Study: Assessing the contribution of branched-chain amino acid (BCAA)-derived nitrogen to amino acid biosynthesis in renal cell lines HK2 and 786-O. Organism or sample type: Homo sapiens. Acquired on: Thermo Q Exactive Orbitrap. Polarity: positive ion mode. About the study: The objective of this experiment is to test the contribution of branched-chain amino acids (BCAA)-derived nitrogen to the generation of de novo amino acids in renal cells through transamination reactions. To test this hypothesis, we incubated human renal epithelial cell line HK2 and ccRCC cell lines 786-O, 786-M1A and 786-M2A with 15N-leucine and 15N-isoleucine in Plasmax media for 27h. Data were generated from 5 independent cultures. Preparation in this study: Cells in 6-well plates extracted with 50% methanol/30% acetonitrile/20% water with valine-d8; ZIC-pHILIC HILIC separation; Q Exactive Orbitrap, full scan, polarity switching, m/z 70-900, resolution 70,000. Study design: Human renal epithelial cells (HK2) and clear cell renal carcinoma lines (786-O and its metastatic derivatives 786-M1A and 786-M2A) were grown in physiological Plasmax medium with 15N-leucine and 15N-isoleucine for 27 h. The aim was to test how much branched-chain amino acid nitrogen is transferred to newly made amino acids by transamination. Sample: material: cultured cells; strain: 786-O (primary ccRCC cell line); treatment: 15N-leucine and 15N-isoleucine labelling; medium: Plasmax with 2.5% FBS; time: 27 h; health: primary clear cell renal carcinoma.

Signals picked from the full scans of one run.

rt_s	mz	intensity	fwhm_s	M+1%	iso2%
1279	234.184	1.2e5	22	-	-
1280	316.187	9.5e5	20	18	-
1280	380.335	3.0e5	13	28	-
1280	111.044	1.0e5	69	-	-
1281	394.351	4.9e5	14	26	-
1281	251.174	4.1e5	43	24	-
1281	330.216	1.1e5	20	-	-
1283	326.208	2.4e5	16	-	-
1283	336.309	2.1e5	17	-	-
1283	230.247	1.5e5	18	-	-
1283	154.122	1.3e5	56	-	-
1283	177.112	1.1e5	225	-	-
1283	173.092	1.0e5	130	-	-
1284	98.984	1.1e6	17	-	-
1284	408.367	2.9e5	13	-	-
1284	348.027	2.0e5	139	-	-
1284	130.966	1.6e5	58	-	-
1285	350.325	3.3e5	14	23	-
1285	364.341	2.1e5	14	-	-
1285	247.226	1.6e5	27	-	-
1285	226.179	1.5e5	29	-	-
1285	224.164	1.2e5	29	-	-
1286	290.185	3.8e5	22	17	-
1286	209.164	1.7e5	22	-	-
1286	85.051	1.7e5	166	-	-
1286	180.101	1.6e5	55	-	-
1286	326.991	1.2e5	105	-	-
1288	338.265	7.9e5	13	20	-
1288	258.278	2.6e5	14	-	-
1288	244.226	2.4e5	14	-	-
1288	306.299	1.3e5	16	-	-
1289	388.225	1.3e6	17	27	-
1289	238.179	2.2e5	25	-	-
1289	208.169	1.4e5	26	-	-
1289	306.245	1.4e5	18	-	-
1290	279.158	1.2e6	30	-	-
1290	205.085	1.9e5	35	-	-
1290	150.026	1.2e5	55	-	-
1290	139.049	1.1e5	7	-	-
1290	366.297	1.1e5	12	-	-
1293	202.179	3.8e5	77	-	-
1293	344.314	2.0e5	14	-	-
1293	301.140	1.5e5	30	-	-
1293	196.169	1.3e5	34	-	-
1294	272.257	1.4e5	18	-	-
1294	315.252	1.2e5	17	-	-
1297	200.200	2.2e5	29	-	-
1297	139.050	1.2e5	192	-	-
1297	221.153	1.0e5	23	-	-
1298	220.169	8.6e5	20	15	-
1298	247.179	1.2e5	20	-	-
1301	222.184	1.1e5	16	-	-
1303	250.987	2.0e5	46	-	-
1303	228.231	1.4e5	22	-	-
1305	98.984	9.4e5	13	-	-
1305	228.195	1.0e5	34	-	-
1309	419.314	1.6e5	39	33	-
1310	181.169	1.2e5	30	-	-
1318	98.984	8.9e5	25	-	-
1326	372.231	3.5e5	27	38	-
1326	132.076	1.9e5	12	-	-
1331	151.032	1.1e6	36	7	5
1332	144.976	1.0e5	55	-	-
1342	98.984	8.8e5	6	-	-
1344	100.112	1.1e6	240	-	-
1349	98.984	7.6e5	10	-	-
1364	98.984	7.8e5	19	-	-
1371	83.060	1.4e6	84	-	-
1371	358.215	1.8e5	32	-	-
1377	98.984	7.9e5	46	-	-
1377	315.299	1.8e5	27	-	-
1410	229.271	2.8e5	26	-	-
1417	304.299	9.3e5	34	21	-
1422	124.087	1.2e6	140	-	-
1426	98.984	7.6e5	25	-	-
1426	144.976	1.0e5	21	-	-
1441	144.976	1.1e5	28	-	-
1447	84.044	1.0e6	177	-	-
1448	98.984	6.6e5	8	-	-
1455	98.984	6.6e5	7	-	-
1465	98.984	6.7e5	25	-	-
1487	124.087	1.4e6	58	-	-
1496	98.984	6.6e5	14	-	-
